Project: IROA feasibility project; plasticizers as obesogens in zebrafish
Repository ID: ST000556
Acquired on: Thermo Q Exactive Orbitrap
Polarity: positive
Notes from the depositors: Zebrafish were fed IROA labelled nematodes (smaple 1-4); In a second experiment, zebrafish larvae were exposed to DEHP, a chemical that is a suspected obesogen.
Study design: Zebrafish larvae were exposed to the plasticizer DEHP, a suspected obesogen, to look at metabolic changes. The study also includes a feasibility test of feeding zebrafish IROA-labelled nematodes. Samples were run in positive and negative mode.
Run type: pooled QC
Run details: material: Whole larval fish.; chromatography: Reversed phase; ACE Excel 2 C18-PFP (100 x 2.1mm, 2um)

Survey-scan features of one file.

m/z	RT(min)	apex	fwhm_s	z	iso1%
313.236	11.67	3.0e5	4	1	19
83.517	11.67	5.2e4	3	-	-
205.614	11.68	2.5e5	4	2	26
225.147	11.69	1.4e5	3	1	15
102.007	11.69	8.1e4	7	-	-
73.532	11.69	4.9e4	5	-	-
90.502	11.70	4.3e4	12	-	-
102.063	11.70	6.3e4	3	-	-
90.507	11.71	6.2e4	28	-	-
79.018	11.72	2.4e5	12	-	-
109.101	11.73	4.5e4	4	-	-
155.106	11.75	1.2e5	4	1	10
247.130	11.75	5.2e4	3	-	-
73.532	11.76	5.1e4	7	-	-
83.517	11.76	4.7e4	4	-	-
99.014	11.77	3.8e4	4	-	-
295.191	11.78	7.1e4	3	1	24
213.148	11.79	9.9e4	3	1	15
89.507	11.80	1.2e5	8	-	-
83.517	11.80	3.9e4	3	-	-
305.171	11.81	4.0e4	3	-	-
102.007	11.81	6.9e4	7	-	-
837.257	11.81	5.7e4	2	1	38
265.178	11.81	3.5e4	3	-	-
299.185	11.82	5.0e4	2	-	-
172.169	11.85	5.9e4	3	-	-
89.507	11.86	1.1e5	10	-	-
209.154	11.87	1.2e5	3	1	15
102.062	11.88	5.9e4	14	-	-
73.532	11.89	5.5e4	3	-	-
188.061	11.90	7.8e4	2	2	14
158.027	11.90	3.3e4	3	-	-
176.554	11.91	3.7e4	3	-	-
309.169	11.91	3.4e4	3	1	21
99.014	11.91	3.4e4	15	-	-
90.550	11.91	3.2e4	12	-	-
186.185	11.92	6.3e4	3	-	-
487.322	11.92	4.2e4	5	-	-
79.018	11.93	2.3e5	2	-	-
482.370	11.93	2.1e5	5	1	27
171.138	11.93	1.3e5	4	1	11
465.340	11.93	5.6e4	5	-	-
265.179	11.93	3.3e4	3	-	-
73.532	11.93	4.1e4	1	-	-
83.517	11.94	4.2e4	6	-	-
90.507	11.96	5.1e4	5	-	-
73.532	11.96	4.9e4	3	-	-
157.122	11.98	1.2e5	3	1	11
139.111	11.98	8.7e4	3	1	9
169.159	11.98	7.2e4	3	1	13
190.107	11.98	4.1e4	3	-	-
79.018	11.99	2.1e5	8	-	-
293.173	12.02	5.9e4	2	1	19
255.158	12.02	6.0e4	3	1	14
235.130	12.02	4.4e4	3	-	-
259.190	12.02	3.3e4	2	-	-
73.532	12.03	4.5e4	5	-	-
367.332	12.04	7.9e4	3	1	22
389.313	12.04	4.1e4	3	1	26
172.169	12.06	9.4e4	3	1	12
70.013	12.09	3.3e5	22	-	-
185.153	12.10	5.9e4	6	-	-
209.190	12.10	1.1e5	5	-	-
89.507	12.11	9.2e4	13	-	-
183.138	12.11	4.2e4	8	-	-
82.022	12.11	1.0e5	9	-	-
181.086	12.11	7.0e4	3	1	13
219.138	12.11	6.8e4	3	1	18
83.517	12.11	3.9e4	6	-	-
156.042	12.12	2.4e5	79	-	-
79.018	12.12	2.1e5	4	-	-
219.606	12.12	1.1e5	2	2	25
199.093	12.12	9.9e4	2	2	22
161.096	12.12	7.8e4	3	-	-
165.054	12.12	3.6e4	2	-	-
262.143	12.12	3.3e5	2	1	15
203.107	12.12	2.2e5	2	1	17
328.210	12.12	7.4e4	3	1	20
183.065	12.12	4.0e4	3	-	-
221.117	12.12	3.4e4	3	-	-
419.241	12.13	3.4e4	2	-	-
83.517	12.13	3.4e4	5	-	-
79.018	12.15	1.9e5	1	-	-
333.166	12.18	1.7e5	3	1	20
216.096	12.18	8.5e4	3	2	28
293.174	12.18	4.0e4	6	-	-
209.154	12.20	2.8e5	3	1	12
317.279	12.20	6.1e4	3	-	-
153.127	12.20	4.8e4	4	-	-
90.507	12.21	5.0e4	16	-	-
135.080	12.21	1.1e5	6	-	-
109.522	12.22	1.2e5	496	-	-
79.018	12.22	2.1e5	4	-	-
309.169	12.22	1.0e5	2	1	19
82.022	12.22	8.9e4	2	-	-
324.275	12.23	3.6e4	2	1	21
227.201	12.23	6.6e4	3	-	-
73.532	12.23	4.5e4	5	-	-
108.536	12.23	3.4e4	13	-	-
88.023	12.24	1.3e5	28	-	-
285.203	12.24	4.4e4	3	1	23
263.221	12.24	3.7e4	3	1	12
280.247	12.24	3.6e4	2	-	-
79.018	12.25	2.2e5	2	-	-
83.517	12.26	3.4e4	3	-	-
102.007	12.26	5.5e4	10	-	-
79.018	12.27	1.9e5	4	-	-
373.294	12.27	4.5e4	2	1	22
241.178	12.28	4.2e4	2	-	-
295.190	12.29	6.9e4	2	1	23
73.532	12.29	4.1e4	18	-	-
89.507	12.30	8.6e4	4	-	-
90.507	12.30	5.0e4	3	-	-
318.300	12.30	1.2e5	3	-	-
288.289	12.30	3.9e4	3	1	19
540.411	12.31	1.8e5	5	1	32
82.022	12.31	8.7e4	31	-	-
523.385	12.32	4.5e4	5	1	31
83.517	12.32	3.5e4	22	-	-
85.076	12.33	3.6e4	1	-	-
211.169	12.33	3.5e4	5	-	-
413.289	12.34	1.4e5	3	1	28
355.283	12.34	3.4e4	3	1	34
79.018	12.35	1.7e5	6	-	-
373.294	12.35	7.9e4	2	1	22
391.306	12.35	6.2e4	2	1	22
171.138	12.35	2.0e5	6	1	12
183.174	12.36	5.6e4	8	1	15
153.091	12.36	3.9e4	4	-	-
255.195	12.36	3.3e4	3	-	-
111.117	12.37	1.3e5	3	1	10
331.002	12.37	8.1e4	3	-	-
239.162	12.37	5.9e4	3	-	-
277.178	12.37	3.7e4	10	-	-
327.006	12.37	2.4e5	3	1	10
290.269	12.37	6.9e4	3	1	20
348.989	12.38	6.6e4	3	1	11
186.221	12.39	1.7e5	3	1	16
245.077	12.42	2.7e5	3	1	14
149.023	12.42	1.6e5	3	1	10
107.070	12.42	3.2e4	3	-	-
163.133	12.43	1.8e5	3	1	9
359.238	12.43	1.6e5	3	1	20
103.075	12.43	5.7e4	3	-	-
79.018	12.45	1.8e5	5	-	-
227.164	12.46	3.3e4	3	-	-
213.148	12.46	1.2e5	3	1	13
191.143	12.46	9.5e4	3	1	13
195.137	12.46	6.1e4	3	1	16
102.008	12.46	4.2e4	2	-	-
89.507	12.47	8.1e4	3	-	-
92.522	12.49	9.7e4	5	-	-
376.201	12.50	1.9e5	4	1	25
89.507	12.51	8.0e4	2	-	-
79.018	12.51	1.7e5	1	-	-
311.185	12.51	1.3e5	2	1	21
110.522	12.51	7.2e4	54	-	-
90.507	12.51	4.8e4	9	-	-
293.174	12.51	3.4e4	3	-	-
310.234	12.52	3.6e4	2	1	17
288.254	12.52	3.4e4	2	-	-
131.533	12.54	6.2e4	7	-	-
70.013	12.54	2.4e5	44	-	-
393.285	12.54	1.4e5	3	1	27
376.259	12.54	8.3e4	3	1	24
398.240	12.54	7.3e4	3	1	25
90.507	12.54	5.0e4	3	-	-
89.507	12.57	7.7e4	15	-	-
243.196	12.57	3.2e4	3	-	-
200.201	12.58	2.0e5	5	-	-
217.180	12.58	1.1e5	2	1	13
169.093	12.58	5.7e4	3	2	15
189.607	12.58	3.7e4	2	2	29
193.122	12.58	1.3e5	3	1	13
73.532	12.59	3.4e4	7	-	-
92.522	12.60	1.0e5	25	-	-
102.061	12.60	4.3e4	34	-	-
244.262	12.60	1.4e5	3	1	19
181.122	12.61	1.0e5	3	1	13
241.142	12.61	7.4e4	3	1	16
79.018	12.61	1.7e5	4	-	-
235.132	12.61	3.3e4	13	-	-
310.257	12.62	3.5e4	3	1	23
82.537	12.64	1.4e5	9	-	-
79.018	12.64	1.7e5	2	-	-
272.257	12.65	2.5e5	3	1	17
85.101	12.65	5.6e4	3	-	-
293.152	12.65	4.8e4	3	-	-
598.449	12.66	1.1e5	5	1	34
581.424	12.66	3.3e4	4	1	34
79.018	12.67	1.4e5	1	-	-
295.190	12.68	3.0e5	3	1	18
330.227	12.68	9.0e4	2	1	20
217.104	12.68	6.2e4	3	2	19
239.127	12.68	5.0e4	3	-	-
335.183	12.68	5.0e4	3	-	-
267.194	12.68	3.7e4	3	-	-
79.018	12.69	1.7e5	1	-	-
288.289	12.69	8.6e4	3	1	21
200.201	12.70	9.3e4	5	-	-
